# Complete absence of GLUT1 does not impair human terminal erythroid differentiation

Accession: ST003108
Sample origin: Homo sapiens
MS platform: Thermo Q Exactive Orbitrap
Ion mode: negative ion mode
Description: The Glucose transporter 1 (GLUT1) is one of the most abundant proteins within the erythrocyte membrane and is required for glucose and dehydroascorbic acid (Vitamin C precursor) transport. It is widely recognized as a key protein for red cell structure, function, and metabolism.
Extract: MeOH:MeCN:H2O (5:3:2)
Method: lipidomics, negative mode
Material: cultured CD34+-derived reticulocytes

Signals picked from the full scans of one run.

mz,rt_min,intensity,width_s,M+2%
240.825,0.05,9.8e3,5,-
218.999,0.07,9.6e3,3,-
1118.210,0.07,8.2e3,6,-
143.990,0.08,1.0e4,2,-
165.934,0.08,1.1e4,9,-
149.046,0.08,9.9e3,5,-
162.019,0.08,9.1e3,3,-
197.082,0.08,8.6e3,4,-
241.144,0.09,8.9e3,3,-
200.093,0.10,9.3e3,8,-
201.124,0.10,9.4e3,5,-
157.884,0.10,9.1e3,5,-
156.077,0.11,1.1e4,5,-
161.082,0.11,9.6e3,3,-
232.120,0.12,1.1e4,5,-
198.088,0.12,1.0e4,7,-
178.087,0.12,8.9e3,5,-
222.952,0.12,9.8e3,5,-
233.129,0.12,9.8e3,2,-
211.919,0.12,8.1e3,3,-
197.906,0.13,1.2e4,7,-
192.102,0.13,9.7e3,7,-
201.149,0.13,9.7e3,7,-
230.104,0.13,1.2e4,9,-
229.119,0.13,1.1e4,7,-
209.104,0.13,1.0e4,4,-
144.048,0.13,8.6e3,3,-
233.140,0.13,8.5e3,2,-
308.162,0.14,1.6e4,4,-
146.035,0.15,1.1e4,7,-
265.156,0.15,1.0e4,6,-
134.060,0.15,9.8e3,6,-
159.014,0.15,9.0e3,6,-
190.859,0.15,8.7e3,3,-
151.039,0.16,1.0e4,4,-
176.959,0.16,9.8e3,9,-
274.156,0.16,9.3e3,3,-
241.870,0.16,8.2e3,4,-
200.129,0.17,1.2e4,8,-
138.019,0.17,1.1e4,6,-
152.045,0.17,1.0e4,5,-
166.040,0.17,9.7e3,5,-
210.088,0.17,9.5e3,3,-
251.115,0.17,8.9e3,2,-
182.118,0.17,7.8e3,2,-
177.908,0.17,1.1e4,7,-
187.108,0.17,9.6e3,4,-
143.990,0.18,1.2e4,3,-
200.082,0.18,1.1e4,3,-
225.149,0.18,9.8e3,3,-
128.090,0.18,9.3e3,4,-
301.145,0.18,8.7e3,4,-
133.076,0.19,9.7e3,10,-
127.000,0.32,1.4e5,5,-
181.009,0.35,9.9e4,4,-
143.990,0.35,8.0e4,7,-
165.027,0.37,1.1e5,5,-
184.985,0.37,7.6e4,11,-
181.097,0.38,7.3e4,93,-
151.050,0.38,5.9e4,50,-
315.099,0.38,5.5e4,3,-
155.082,0.38,5.4e4,54,-
140.071,0.39,1.0e5,184,-
167.082,0.39,9.3e4,74,-
208.109,0.39,4.3e4,45,-
162.066,0.39,4.2e4,45,-
307.080,0.39,3.7e4,6,-
399.980,0.40,2.7e4,14,-
267.066,0.40,1.3e5,15,-
322.069,0.40,1.0e5,6,-
194.045,0.40,3.1e4,4,-
463.978,0.40,2.7e4,3,-
254.090,0.40,2.6e4,7,-
501.305,0.41,4.0e4,17,-
128.034,0.41,3.6e4,52,-
191.093,0.41,3.5e4,43,-
225.124,0.41,3.4e4,69,-
191.082,0.41,2.6e4,49,-
280.950,0.41,2.2e4,9,-
335.090,0.42,7.4e4,10,-
269.081,0.42,4.9e4,12,-
141.023,0.42,4.7e4,6,-
365.032,0.42,4.0e4,9,-
239.070,0.42,3.5e4,12,-
231.125,0.42,2.8e4,40,-
223.075,0.43,7.2e4,12,-
152.034,0.43,4.7e4,3,-
134.046,0.43,4.2e4,38,-
189.039,0.43,3.2e4,6,-
427.026,0.43,3.0e4,10,-
265.955,0.43,2.9e4,8,-
132.867,0.43,2.3e4,41,-
193.109,0.43,2.2e4,42,-
583.360,0.44,1.4e5,6,-
158.938,0.44,1.1e5,124,-
136.039,0.44,1.0e5,4,-
129.091,0.44,9.0e4,9,-
159.975,0.44,4.9e4,9,-
209.154,0.44,6.9e4,3,-
253.145,0.44,6.2e4,3,-
141.190,0.44,3.4e4,3,-
398.982,0.44,2.2e4,13,-
239.129,0.44,1.7e4,3,-
174.001,0.45,2.9e4,9,-
237.112,0.46,5.3e4,3,-
325.166,0.46,2.7e4,8,-
210.931,0.46,4.9e4,42,-
265.050,0.46,2.0e4,25,-
192.958,0.47,6.4e4,43,-
203.904,0.47,2.2e4,43,-
166.040,0.47,1.8e4,4,-
247.120,0.47,1.8e4,32,-
168.002,0.48,9.5e4,10,-
303.121,0.48,8.1e4,3,-
245.106,0.48,3.1e4,20,-
341.077,0.48,2.4e4,3,-
243.100,0.48,2.3e4,3,-
339.992,0.48,2.1e4,13,-
463.978,0.48,1.4e4,2,-
151.039,0.48,2.3e4,5,-
138.018,0.48,2.2e4,7,-
175.062,0.48,1.4e4,4,-
283.029,0.49,7.8e4,25,-
213.926,0.49,2.9e4,42,-
173.081,0.49,1.8e4,62,-
159.893,0.50,8.2e4,43,-
212.927,0.50,2.4e4,42,-
160.892,0.50,9.4e4,41,-
327.182,0.50,7.6e4,3,-
161.893,0.50,5.5e4,41,-
177.091,0.50,4.3e4,4,-
257.176,0.50,2.4e4,2,-
307.958,0.50,1.8e4,9,-
875.146,0.50,1.6e4,11,-
162.892,0.51,1.3e5,44,-
299.006,0.51,5.8e4,23,-
158.892,0.51,5.3e4,40,-
176.980,0.51,5.3e4,41,-
202.903,0.51,3.7e4,42,-
180.923,0.51,3.5e4,13,-
297.147,0.51,2.7e4,3,-
150.001,0.51,1.3e4,6,-
370.070,0.52,4.9e4,3,-
164.894,0.52,5.2e4,42,-
218.093,0.52,1.5e4,26,-
231.090,0.53,3.3e4,24,-
287.129,0.53,1.8e4,2,-
213.908,0.53,1.4e4,4,-
286.166,0.53,1.3e4,3,-
182.921,0.54,1.9e4,13,-
241.012,0.54,1.6e4,12,-
337.236,0.54,1.4e4,5,-
306.961,0.54,1.4e4,10,-
239.128,0.54,1.2e4,3,-
143.081,0.54,1.2e4,5,-
329.234,0.55,3.8e4,4,-
267.124,0.55,2.2e4,3,-
249.055,0.55,1.6e4,3,-
241.108,0.55,1.5e4,3,-
156.894,0.56,8.2e4,42,-
329.143,0.56,4.7e4,3,-
178.977,0.56,2.0e4,38,-
211.929,0.56,8.3e4,44,-
202.029,0.56,2.4e4,9,-
153.091,0.56,2.3e4,7,-
240.871,0.56,2.1e4,27,-
211.097,0.56,1.8e4,6,-
238.870,0.56,1.6e4,11,-
1117.211,0.56,1.2e4,2,-
166.040,0.56,1.1e4,2,-
215.165,0.57,2.8e4,4,-
313.166,0.57,2.1e4,3,-
287.151,0.57,1.2e4,3,-
279.160,0.57,5.8e4,4,-
307.155,0.57,5.2e4,4,-
172.105,0.57,1.4e4,8,-
263.165,0.57,1.3e4,3,-
209.154,0.58,1.1e5,5,-
253.145,0.58,2.9e4,4,-
246.101,0.58,1.9e4,17,-
745.139,0.58,1.3e4,8,-
229.144,0.58,1.2e4,22,-
200.903,0.59,2.3e4,40,-
245.150,0.59,1.3e4,14,-
270.252,0.59,1.1e4,4,-
293.176,0.60,6.4e4,5,-
238.156,0.60,1.5e4,8,-
221.191,0.60,1.2e4,2,-
220.146,0.61,1.7e4,4,-
205.159,0.61,7.2e4,4,-
271.109,0.61,4.7e4,3,-
253.098,0.61,2.6e4,3,-
182.009,0.61,1.2e4,3,-
198.124,0.61,1.1e4,17,-
265.181,0.62,5.9e4,5,-
291.160,0.62,4.4e4,4,-
243.160,0.62,2.5e4,4,-
214.144,0.62,1.0e4,8,-
391.174,0.63,2.5e4,3,-
187.133,0.63,1.9e4,36,-
